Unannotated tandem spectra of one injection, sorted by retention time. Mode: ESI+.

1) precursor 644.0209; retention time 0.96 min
ABUNDANT (above 50% of base peak): m/z 602.023
LESS ABUNDANT (10-50%): m/z 603.029
LOW ABUNDANCE (below 10%): m/z 622.027; 455.983; 518.003; 582.011; 639.976; 538.022; 604.043; 601.947; 583.024; 602.988; 337.201; 126.996; 99.997

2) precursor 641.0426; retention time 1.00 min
ABUNDANT (above 50% of base peak): m/z 602.021
LESS ABUNDANT (10-50%): m/z 582.015; 603.022
LOW ABUNDANCE (below 10%): m/z 518.004; 540.009; 339.218; 455.985; 519.019; 637.986; 393.972; 622.037; 395.198; 338.988; 448.836; 617.966; 542.004

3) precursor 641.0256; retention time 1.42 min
ABUNDANT (above 50% of base peak): m/z 602.020
LESS ABUNDANT (10-50%): m/z 603.025; 582.017; 518.001
LOW ABUNDANCE (below 10%): m/z 393.968; 562.010; 456.984; 641.016; 599.969; 459.989; 583.012; 541.999; 455.985; 620.896; 477.989; 637.968; 339.216; 618.990; 415.972; 501.986; 436.054; 622.015

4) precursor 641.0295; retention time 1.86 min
ABUNDANT (above 50% of base peak): m/z 602.023
LESS ABUNDANT (10-50%): m/z 603.030; 518.003; 582.015; 562.011
LOW ABUNDANCE (below 10%): m/z 540.009; 542.006; 637.974; 519.994; 290.928; 455.991; 563.026; 617.957; 435.986; 123.997; 378.971; 538.013

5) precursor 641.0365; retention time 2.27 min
ABUNDANT (above 50% of base peak): m/z 602.023
LESS ABUNDANT (10-50%): m/z 603.024; 582.014; 518.006; 637.974
LOW ABUNDANCE (below 10%): m/z 562.019; 477.000; 542.003; 455.981; 504.727; 540.013; 604.025; 142.902; 268.991; 339.218; 173.004; 113.989; 395.970

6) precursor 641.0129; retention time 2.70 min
ABUNDANT (above 50% of base peak): m/z 602.020
LESS ABUNDANT (10-50%): m/z 582.025; 603.031; 637.966; 562.014
LOW ABUNDANCE (below 10%): m/z 517.987; 521.993; 539.995; 309.949; 538.008; 351.962; 456.012; 519.998; 498.009; 320.015; 393.949; 413.978; 202.891

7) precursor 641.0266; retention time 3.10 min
ABUNDANT (above 50% of base peak): m/z 602.022
LESS ABUNDANT (10-50%): m/z 582.014; 601.946; 603.026
LOW ABUNDANCE (below 10%): m/z 518.002; 562.009; 540.016; 604.025; 599.972; 619.947; 455.987; 541.999; 538.014; 622.030; 539.984; 477.988; 637.968; 98.976

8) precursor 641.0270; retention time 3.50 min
ABUNDANT (above 50% of base peak): m/z 602.019
LESS ABUNDANT (10-50%): m/z 603.025; 582.022; 455.985
LOW ABUNDANCE (below 10%): m/z 540.020; 619.967; 519.019; 581.953; 583.025; 538.010; 517.996; 518.037; 313.199; 157.005; 622.023; 637.982; 562.008; 414.961; 638.985

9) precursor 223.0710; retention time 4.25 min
ABUNDANT (above 50% of base peak): m/z 191.000; 209.015; 207.035
LESS ABUNDANT (10-50%): m/z 210.014; 164.983; 134.011; 192.003; 169.032; 121.101; 93.071; 102.950

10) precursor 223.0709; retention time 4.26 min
ABUNDANT (above 50% of base peak): m/z 209.012; 191.000; 207.032
LESS ABUNDANT (10-50%): m/z 169.032; 208.034; 214.987; 210.017; 170.034; 213.007; 164.943; 215.985; 192.002
LOW ABUNDANCE (below 10%): m/z 217.003; 192.993; 69.099; 153.018; 216.971

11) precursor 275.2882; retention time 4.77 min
ABUNDANT (above 50% of base peak): m/z 256.265; 106.084
LESS ABUNDANT (10-50%): m/z 230.250; 213.922; 203.941; 257.263; 88.073; 204.948; 228.232; 219.936; 184.959; 203.885; 167.917; 103.097; 212.234

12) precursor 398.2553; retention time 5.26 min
ABUNDANT (above 50% of base peak): m/z 133.971; 337.206; 339.214; 373.965
LESS ABUNDANT (10-50%): m/z 357.230; 355.219; 115.960; 313.943; 131.974; 188.005; 266.932; 300.919; 375.957; 393.986; 164.956; 319.191; 331.960; 354.935; 167.995; 229.912; 340.220

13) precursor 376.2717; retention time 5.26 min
ABUNDANT (above 50% of base peak): m/z 292.201; 209.131; 302.187
LESS ABUNDANT (10-50%): m/z 275.179; 293.190; 218.128; 313.210; 331.216; 208.146; 191.114; 303.196; 210.135; 335.167; 353.186; 274.193; 176.990
LOW ABUNDANCE (below 10%): m/z 348.270

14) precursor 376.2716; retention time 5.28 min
ABUNDANT (above 50% of base peak): m/z 209.128; 302.187; 292.202; 293.186
LESS ABUNDANT (10-50%): m/z 275.179; 218.129; 303.188; 208.146; 219.114; 294.195
LOW ABUNDANCE (below 10%): m/z 331.220; 125.071; 313.203; 210.134; 126.049; 276.185; 284.109; 331.188; 274.171; 276.154

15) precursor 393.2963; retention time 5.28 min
ABUNDANT (above 50% of base peak): m/z 376.259
LESS ABUNDANT (10-50%): m/z 377.263; 292.207; 293.181; 209.129; 302.180
LOW ABUNDANCE (below 10%): m/z 337.203; 316.953; 359.242; 249.975; 227.928; 376.210; 275.177

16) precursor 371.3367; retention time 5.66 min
ABUNDANT (above 50% of base peak): m/z 268.264
LESS ABUNDANT (10-50%): m/z 269.266; 247.928
LOW ABUNDANCE (below 10%): m/z 355.953; 136.993; 270.002; 204.984; 137.130; 353.957; 309.958; 333.944; 311.944; 247.981; 313.941; 292.923; 268.936; 355.925; 271.934; 288.986

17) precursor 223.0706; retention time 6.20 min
ABUNDANT (above 50% of base peak): m/z 207.032; 209.010; 191.000
LESS ABUNDANT (10-50%): m/z 210.008; 169.037; 208.034; 192.003; 178.029

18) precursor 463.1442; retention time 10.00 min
ABUNDANT (above 50% of base peak): m/z 299.062; 225.043
LESS ABUNDANT (10-50%): m/z 223.065; 300.059; 226.047; 285.010; 227.040; 281.051; 301.057
LOW ABUNDANCE (below 10%): m/z 283.033; 224.069; 167.054; 207.033; 282.050; 225.005; 267.005; 168.057; 303.024

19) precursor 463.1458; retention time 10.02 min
ABUNDANT (above 50% of base peak): m/z 225.043; 299.061
LESS ABUNDANT (10-50%): m/z 223.063; 226.045; 300.063; 285.011; 301.058; 224.064; 281.051; 227.037
LOW ABUNDANCE (below 10%): m/z 207.032; 283.033; 167.053; 267.001; 282.053; 355.069

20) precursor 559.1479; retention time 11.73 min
ABUNDANT (above 50% of base peak): m/z 300.063; 223.065; 132.983

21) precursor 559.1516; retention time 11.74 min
ABUNDANT (above 50% of base peak): m/z 285.015; 300.064; 224.063; 357.064; 301.054; 184.886; 355.067
LESS ABUNDANT (10-50%): m/z 287.003

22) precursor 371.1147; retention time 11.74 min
ABUNDANT (above 50% of base peak): m/z 285.008
LESS ABUNDANT (10-50%): m/z 299.060; 268.979; 286.011; 303.018; 267.000; 281.051; 287.012; 167.053; 355.065; 269.982; 283.036; 149.050
LOW ABUNDANCE (below 10%): m/z 284.028; 301.070; 225.043; 304.019; 300.063; 252.928

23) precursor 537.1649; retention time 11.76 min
ABUNDANT (above 50% of base peak): m/z 225.042; 355.070; 285.008; 299.061; 223.064
LESS ABUNDANT (10-50%): m/z 356.068; 300.063; 303.021; 286.008; 357.069; 167.056; 226.041; 301.058; 267.000; 287.006; 281.050; 224.065; 227.025; 283.025; 359.026; 268.985
LOW ABUNDANCE (below 10%): m/z 207.036

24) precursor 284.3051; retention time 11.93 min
ABUNDANT (above 50% of base peak): m/z 228.894
LESS ABUNDANT (10-50%): m/z 238.880; 246.904; 102.089; 210.878; 256.890; 115.964; 116.973; 248.900; 95.082; 233.902; 230.860; 235.880; 107.087; 117.960; 202.873; 159.123; 229.866; 228.232; 173.167

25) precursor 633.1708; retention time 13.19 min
ABUNDANT (above 50% of base peak): m/z 355.071; 357.073; 301.050; 286.997
LESS ABUNDANT (10-50%): m/z 299.064; 305.020; 286.005; 135.011

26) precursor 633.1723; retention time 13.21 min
ABUNDANT (above 50% of base peak): m/z 357.064; 225.059
LESS ABUNDANT (10-50%): m/z 287.007; 286.009; 299.063; 285.015; 301.062; 226.041; 373.091; 356.076; 223.068; 355.075; 358.068; 361.023; 372.102; 359.070; 362.036; 224.063; 302.063; 227.043; 300.057; 288.005

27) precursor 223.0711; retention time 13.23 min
ABUNDANT (above 50% of base peak): m/z 207.033; 191.001; 209.011
LESS ABUNDANT (10-50%): m/z 102.948; 155.976; 187.964; 208.033; 177.954; 137.961; 164.949; 171.013; 191.992; 196.969; 96.935; 198.991; 148.934; 210.017; 132.953

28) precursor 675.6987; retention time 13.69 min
ABUNDANT (above 50% of base peak): m/z 338.344
LESS ABUNDANT (10-50%): m/z 321.316; 149.134; 303.303; 339.340; 304.309
LOW ABUNDANCE (below 10%): m/z 121.101; 322.316; 237.227; 137.135; 111.078; 142.121; 128.109; 125.133; 109.100; 195.172; 226.216; 240.228; 100.111; 115.073; 156.141; 114.088

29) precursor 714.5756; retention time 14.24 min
ABUNDANT (above 50% of base peak): m/z 262.255
LESS ABUNDANT (10-50%): m/z 280.261; 263.253; 516.489
LOW ABUNDANCE (below 10%): m/z 516.460; 599.505; 233.220; 250.265; 600.504; 517.473; 264.246; 284.807; 107.084; 276.219; 534.475; 147.114; 504.488; 219.213; 245.227

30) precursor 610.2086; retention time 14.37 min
ABUNDANT (above 50% of base peak): m/z 355.071; 285.008; 299.062; 239.094
LESS ABUNDANT (10-50%): m/z 167.053; 356.070; 418.997; 221.085; 300.059; 357.074; 286.013; 415.037; 301.055; 240.094; 303.018; 225.043; 400.983; 281.052
LOW ABUNDANCE (below 10%): m/z 344.975; 266.998; 345.972; 223.066

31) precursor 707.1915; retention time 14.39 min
ABUNDANT (above 50% of base peak): m/z 597.504; 595.478; 598.489
LESS ABUNDANT (10-50%): m/z 337.269; 596.479; 299.065; 300.062; 360.027; 430.083; 301.066; 357.068

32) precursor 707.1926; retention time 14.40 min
ABUNDANT (above 50% of base peak): m/z 357.072; 359.029; 299.063; 356.073
LESS ABUNDANT (10-50%): m/z 301.057; 134.983; 223.057; 355.071; 361.030; 360.029; 597.493; 227.040; 225.050; 286.009; 285.012; 595.461; 596.460; 167.051; 227.022; 358.081; 429.107; 109.099

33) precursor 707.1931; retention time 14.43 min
ABUNDANT (above 50% of base peak): m/z 357.068; 299.065; 301.059; 355.069; 359.028; 361.028; 223.063; 356.073; 300.062; 224.067; 225.047; 358.068
LESS ABUNDANT (10-50%): m/z 167.056; 287.008; 360.027; 373.088; 285.010; 134.981; 597.483; 359.071; 431.090; 286.010

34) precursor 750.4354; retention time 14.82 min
ABUNDANT (above 50% of base peak): m/z 709.377; 711.379; 710.386
LESS ABUNDANT (10-50%): m/z 712.384
LOW ABUNDANCE (below 10%): m/z 693.364; 709.289; 284.819; 342.274

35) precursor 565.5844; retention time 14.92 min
ABUNDANT (above 50% of base peak): m/z 282.279; 310.310
LESS ABUNDANT (10-50%): m/z 281.296; 283.283; 311.315; 299.308; 309.332
LOW ABUNDANCE (below 10%): m/z 327.340; 312.325; 284.293; 300.318

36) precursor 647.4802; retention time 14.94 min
ABUNDANT (above 50% of base peak): m/z 347.173; 441.295; 403.234
LESS ABUNDANT (10-50%): m/z 147.116; 291.120; 321.240; 535.336; 291.101; 284.830

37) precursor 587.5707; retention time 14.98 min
ABUNDANT (above 50% of base peak): m/z 558.015
LESS ABUNDANT (10-50%): m/z 455.990; 190.895; 184.889; 123.083; 475.990

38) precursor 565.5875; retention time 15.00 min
ABUNDANT (above 50% of base peak): m/z 282.279; 310.310
LESS ABUNDANT (10-50%): m/z 311.315; 283.283; 281.296; 309.327; 327.337; 299.307
LOW ABUNDANCE (below 10%): m/z 300.308; 328.337

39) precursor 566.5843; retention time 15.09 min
ABUNDANT (above 50% of base peak): m/z 282.279; 310.311
LESS ABUNDANT (10-50%): m/z 311.313; 283.281; 299.306; 327.338; 309.327; 281.298
LOW ABUNDANCE (below 10%): m/z 284.289; 328.342; 300.312

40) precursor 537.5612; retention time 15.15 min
ABUNDANT (above 50% of base peak): m/z 282.280
LESS ABUNDANT (10-50%): m/z 283.282; 281.295; 299.306

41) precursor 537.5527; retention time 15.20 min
ABUNDANT (above 50% of base peak): m/z 282.278
LESS ABUNDANT (10-50%): m/z 283.282; 299.306; 281.295

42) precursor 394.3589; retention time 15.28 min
ABUNDANT (above 50% of base peak): m/z 134.096; 323.260
LESS ABUNDANT (10-50%): m/z 322.259; 282.222; 249.155; 167.014; 147.081

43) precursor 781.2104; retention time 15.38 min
ABUNDANT (above 50% of base peak): m/z 184.074
LESS ABUNDANT (10-50%): m/z 223.066; 357.057; 299.062; 299.041; 167.053; 356.083; 300.069; 371.102; 358.063; 223.092; 303.007; 117.087

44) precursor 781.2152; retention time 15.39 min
ABUNDANT (above 50% of base peak): m/z 184.073; 357.068; 301.059; 356.067; 361.027; 285.009; 358.069
LESS ABUNDANT (10-50%): m/z 299.060; 355.069; 359.028; 300.063; 223.064; 225.054; 359.067; 224.066; 432.094; 373.106; 302.053; 150.050; 372.094; 304.027; 305.023

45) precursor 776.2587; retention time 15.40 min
ABUNDANT (above 50% of base peak): m/z 355.070; 299.061; 359.029
LESS ABUNDANT (10-50%): m/z 223.063; 356.069; 285.011; 300.063; 371.103; 429.087; 167.056; 357.066; 360.027; 225.046; 373.085
LOW ABUNDANCE (below 10%): m/z 430.096; 372.098; 301.056; 415.040; 361.028; 224.067; 303.020; 341.022

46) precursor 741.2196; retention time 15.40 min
ABUNDANT (above 50% of base peak): m/z 299.062; 359.028
LESS ABUNDANT (10-50%): m/z 167.056; 239.092; 225.043; 300.061; 344.976; 415.038; 355.068; 360.029; 149.044; 281.051; 301.058; 285.009
LOW ABUNDANCE (below 10%): m/z 361.028; 341.020; 240.095; 429.088; 416.039; 417.035; 226.044; 430.096

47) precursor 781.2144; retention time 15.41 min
ABUNDANT (above 50% of base peak): m/z 357.068; 355.070; 356.069; 299.061; 359.031; 300.062
LESS ABUNDANT (10-50%): m/z 361.025; 301.061; 223.064; 360.030; 373.099; 285.011; 431.089; 358.068; 184.074; 225.042; 372.098; 224.064; 371.104; 430.088; 286.010; 362.028

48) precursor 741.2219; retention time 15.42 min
ABUNDANT (above 50% of base peak): m/z 299.061
LESS ABUNDANT (10-50%): m/z 167.056; 359.029; 239.095; 300.062; 225.041; 415.036; 360.028; 344.978; 355.069; 149.045; 301.059; 281.050; 285.010
LOW ABUNDANCE (below 10%): m/z 341.020; 240.096; 361.025; 168.055; 416.033; 429.090; 226.046; 417.035

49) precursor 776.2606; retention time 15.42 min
ABUNDANT (above 50% of base peak): m/z 355.070
LESS ABUNDANT (10-50%): m/z 299.061; 359.029; 223.064; 356.071; 285.010; 371.101; 167.055; 357.067; 225.044; 429.088; 360.026; 373.084; 300.062
LOW ABUNDANCE (below 10%): m/z 372.104; 301.061; 297.083; 430.093; 224.065; 286.010; 415.039; 341.016

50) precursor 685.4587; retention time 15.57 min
ABUNDANT (above 50% of base peak): m/z 573.489
LESS ABUNDANT (10-50%): m/z 311.266; 571.475; 572.481; 335.254; 93.070; 313.269; 336.255; 208.916; 573.443; 113.000; 181.882; 353.268; 165.163; 243.199

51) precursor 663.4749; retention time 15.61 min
ABUNDANT (above 50% of base peak): m/z 495.266; 551.326
LESS ABUNDANT (10-50%): m/z 439.202; 496.268; 607.388; 552.331; 383.144
LOW ABUNDANCE (below 10%): m/z 440.212; 497.275; 608.403; 553.330; 609.392; 363.176; 496.210

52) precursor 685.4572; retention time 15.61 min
ABUNDANT (above 50% of base peak): m/z 573.476; 571.477; 574.487
LESS ABUNDANT (10-50%): m/z 149.130; 572.469; 190.906; 261.190; 93.071; 135.113; 571.428; 121.101; 351.143; 261.213; 165.126

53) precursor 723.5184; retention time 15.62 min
ABUNDANT (above 50% of base peak): m/z 685.436; 495.266; 551.328
LESS ABUNDANT (10-50%): m/z 607.388; 552.338; 686.439; 608.393; 496.269; 663.455; 439.201; 553.338
LOW ABUNDANCE (below 10%): m/z 664.462; 383.138; 497.275; 440.202; 607.320; 599.496

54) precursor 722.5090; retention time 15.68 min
ABUNDANT (above 50% of base peak): m/z 495.266; 551.327; 607.389
LESS ABUNDANT (10-50%): m/z 685.434; 608.396; 663.453; 552.333; 496.268; 439.204; 664.453
LOW ABUNDANCE (below 10%): m/z 553.332; 497.272; 440.205; 383.153; 665.461; 496.198

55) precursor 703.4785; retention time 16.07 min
ABUNDANT (above 50% of base peak): m/z 593.457; 571.493
LESS ABUNDANT (10-50%): m/z 134.977; 95.086; 571.455; 701.450; 573.456; 427.219; 224.064

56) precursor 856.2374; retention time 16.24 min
ABUNDANT (above 50% of base peak): m/z 357.069; 355.072; 356.070; 361.026; 359.027; 299.064
LESS ABUNDANT (10-50%): m/z 301.060; 358.067; 359.065; 300.060; 373.100; 431.093; 223.063; 372.101; 360.028; 286.010; 224.065; 374.092; 287.006; 285.009; 225.046; 362.026

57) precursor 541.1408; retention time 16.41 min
ABUNDANT (above 50% of base peak): m/z 311.295; 256.262; 284.292
LESS ABUNDANT (10-50%): m/z 282.283; 283.280; 225.045; 226.046; 373.234; 320.966; 275.279

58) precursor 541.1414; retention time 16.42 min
ABUNDANT (above 50% of base peak): m/z 256.264; 283.283; 311.299; 282.280
LESS ABUNDANT (10-50%): m/z 284.295; 281.291; 299.071; 177.118; 301.053; 223.059; 227.045

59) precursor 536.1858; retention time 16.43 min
ABUNDANT (above 50% of base peak): m/z 299.061; 282.278
LESS ABUNDANT (10-50%): m/z 167.054; 225.043; 300.066; 344.975; 359.029; 239.096; 281.051; 281.295; 301.063; 223.058
LOW ABUNDANCE (below 10%): m/z 416.039; 168.055; 415.035; 318.792; 239.063; 326.973; 299.295; 285.004; 381.818; 343.000

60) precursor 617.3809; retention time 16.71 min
ABUNDANT (above 50% of base peak): m/z 219.175; 615.576
LESS ABUNDANT (10-50%): m/z 540.002; 336.131; 475.992; 220.185; 393.972; 352.132; 203.142; 333.947; 298.039

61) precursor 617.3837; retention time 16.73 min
ABUNDANT (above 50% of base peak): m/z 615.578; 219.177
LESS ABUNDANT (10-50%): m/z 540.001; 220.174; 259.169; 569.287; 475.996; 161.137; 336.097
LOW ABUNDANCE (below 10%): m/z 125.995; 455.977; 273.251; 179.062

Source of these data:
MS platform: maXis
Run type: blank
Title: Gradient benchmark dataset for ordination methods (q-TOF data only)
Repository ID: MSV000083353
